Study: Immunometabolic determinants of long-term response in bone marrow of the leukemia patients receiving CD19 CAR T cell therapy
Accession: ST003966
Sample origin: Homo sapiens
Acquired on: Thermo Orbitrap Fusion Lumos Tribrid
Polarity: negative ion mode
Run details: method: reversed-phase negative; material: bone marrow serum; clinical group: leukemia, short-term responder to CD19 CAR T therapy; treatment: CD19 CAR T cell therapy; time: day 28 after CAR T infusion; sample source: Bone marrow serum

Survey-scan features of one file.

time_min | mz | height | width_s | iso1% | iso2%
12.80 | 132.9907 | 3.3e5 | 8 | - | -
12.81 | 550.9963 | 1.3e6 | 26 | - | -
12.81 | 577.0322 | 9.8e5 | 29 | - | -
12.81 | 693.0367 | 9.2e5 | 20 | - | -
12.81 | 643.0408 | 8.7e5 | 26 | - | -
12.81 | 621.0390 | 4.8e5 | 5 | - | -
12.82 | 480.9930 | 9.4e5 | 37 | - | -
12.82 | 506.9902 | 8.4e5 | 27 | - | -
12.82 | 578.9898 | 4.2e5 | 10 | - | -
12.82 | 637.0349 | 3.6e5 | 7 | - | -
12.82 | 587.0364 | 3.5e5 | 5 | - | -
12.83 | 424.9872 | 8.9e5 | 33 | - | -
12.83 | 486.9836 | 8.1e5 | 26 | - | -
12.83 | 146.9875 | 5.8e5 | 79 | - | -
12.83 | 356.9796 | 4.2e5 | 4 | - | -
12.84 | 144.9918 | 1.2e6 | 108 | - | -
12.84 | 218.9884 | 7.7e5 | 78 | - | -
12.84 | 609.0187 | 7.5e5 | 17 | - | -
12.84 | 675.0098 | 6.1e5 | 9 | - | -
12.84 | 721.0320 | 5.9e5 | 11 | - | -
12.84 | 681.0386 | 5.4e5 | 14 | - | -
12.84 | 208.9843 | 5.0e5 | 36 | - | -
12.84 | 564.9930 | 4.1e5 | 12 | - | -
12.85 | 625.0131 | 9.8e5 | 20 | - | -
12.85 | 470.9896 | 8.0e5 | 30 | - | -
12.85 | 561.0187 | 7.4e5 | 31 | - | -
12.85 | 562.9959 | 7.0e5 | 21 | - | -
12.85 | 605.0271 | 6.2e5 | 26 | - | -
12.85 | 653.0071 | 6.2e5 | 11 | - | -
12.85 | 741.0400 | 6.1e5 | 5 | - | -
12.85 | 627.0078 | 5.3e5 | 9 | - | -
12.85 | 725.0416 | 5.1e5 | 17 | - | -
12.86 | 426.9836 | 7.6e5 | 30 | - | -
12.86 | 717.0196 | 4.4e5 | 5 | - | -
12.86 | 532.9869 | 4.2e5 | 6 | - | -
12.86 | 534.9841 | 3.8e5 | 12 | - | -
12.87 | 497.0058 | 1.3e6 | 32 | - | -
12.87 | 517.0117 | 1.3e6 | 30 | - | -
12.87 | 495.0086 | 1.2e6 | 46 | - | -
12.87 | 679.0212 | 1.2e6 | 16 | - | -
12.87 | 502.9958 | 1.2e6 | 23 | - | -
12.87 | 567.0283 | 1.2e6 | 28 | - | -
12.87 | 541.0132 | 1.1e6 | 29 | - | -
12.87 | 170.9875 | 1.1e6 | 138 | - | -
12.87 | 475.0023 | 1.1e6 | 28 | - | -
12.87 | 464.9994 | 1.1e6 | 43 | - | -
12.87 | 529.0120 | 1.1e6 | 27 | - | -
12.87 | 577.0120 | 1.0e6 | 24 | - | -
12.87 | 484.9874 | 1.0e6 | 24 | - | -
12.87 | 549.0182 | 1.0e6 | 27 | - | -
12.87 | 519.0089 | 9.8e5 | 26 | - | -
12.87 | 571.0030 | 9.7e5 | 26 | - | -
12.87 | 444.9936 | 9.5e5 | 36 | - | -
12.87 | 454.9960 | 9.5e5 | 35 | - | -
12.87 | 607.0228 | 9.1e5 | 26 | - | -
12.87 | 511.0214 | 9.0e5 | 31 | - | -
12.87 | 683.0327 | 9.0e5 | 11 | - | -
12.87 | 326.9887 | 9.0e5 | 234 | - | -
12.87 | 524.9996 | 8.8e5 | 26 | - | -
12.87 | 701.0240 | 8.6e5 | 10 | - | -
12.87 | 539.0158 | 8.6e5 | 29 | - | -
12.87 | 559.0216 | 8.4e5 | 32 | - | -
12.87 | 492.9932 | 8.4e5 | 27 | - | -
12.87 | 514.9962 | 8.4e5 | 26 | - | -
12.87 | 551.0156 | 8.3e5 | 8 | - | -
12.87 | 711.0272 | 7.9e5 | 10 | - | -
12.87 | 673.0149 | 7.8e5 | 6 | - | -
12.87 | 589.0128 | 7.7e5 | 16 | - | -
12.87 | 501.0183 | 7.7e5 | 47 | - | -
12.87 | 691.0431 | 7.6e5 | 7 | - | -
12.87 | 494.9904 | 7.5e5 | 24 | - | -
12.87 | 392.9804 | 6.9e5 | 26 | - | -
12.87 | 452.9812 | 6.7e5 | 25 | - | -
12.87 | 571.0224 | 6.4e5 | 27 | - | -
12.87 | 244.9852 | 6.4e5 | 43 | - | -
12.87 | 566.9901 | 6.2e5 | 11 | - | -
12.87 | 460.9870 | 6.2e5 | 26 | - | -
12.87 | 450.9840 | 6.0e5 | 35 | - | -
12.87 | 536.9998 | 6.0e5 | 20 | - | -
12.87 | 162.9824 | 6.0e5 | 27 | - | -
12.87 | 699.0291 | 5.8e5 | 20 | - | -
12.87 | 366.9829 | 5.7e5 | 45 | - | -
12.87 | 610.9967 | 5.5e5 | 8 | - | -
12.87 | 438.9835 | 5.5e5 | 30 | - | -
12.87 | 390.9827 | 5.4e5 | 34 | - | -
12.87 | 520.9864 | 5.3e5 | 8 | - | -
12.87 | 476.9804 | 5.0e5 | 15 | - | -
12.87 | 454.9774 | 4.9e5 | 27 | - | -
12.87 | 697.0454 | 4.9e5 | 14 | - | -
12.87 | 553.0319 | 4.9e5 | 2 | - | -
12.87 | 715.0387 | 4.8e5 | 7 | - | -
12.87 | 731.0349 | 4.7e5 | 7 | - | -
12.87 | 737.0309 | 4.5e5 | 8 | - | -
12.87 | 428.9807 | 3.8e5 | 5 | - | -
12.88 | 581.0066 | 1.3e6 | 17 | - | -
12.88 | 572.9990 | 1.3e6 | 13 | - | -
12.88 | 585.0192 | 1.2e6 | 26 | - | -
12.88 | 507.0088 | 1.1e6 | 31 | - | -
12.88 | 603.0098 | 9.5e5 | 20 | - | -
12.88 | 635.0163 | 9.5e5 | 20 | - | -
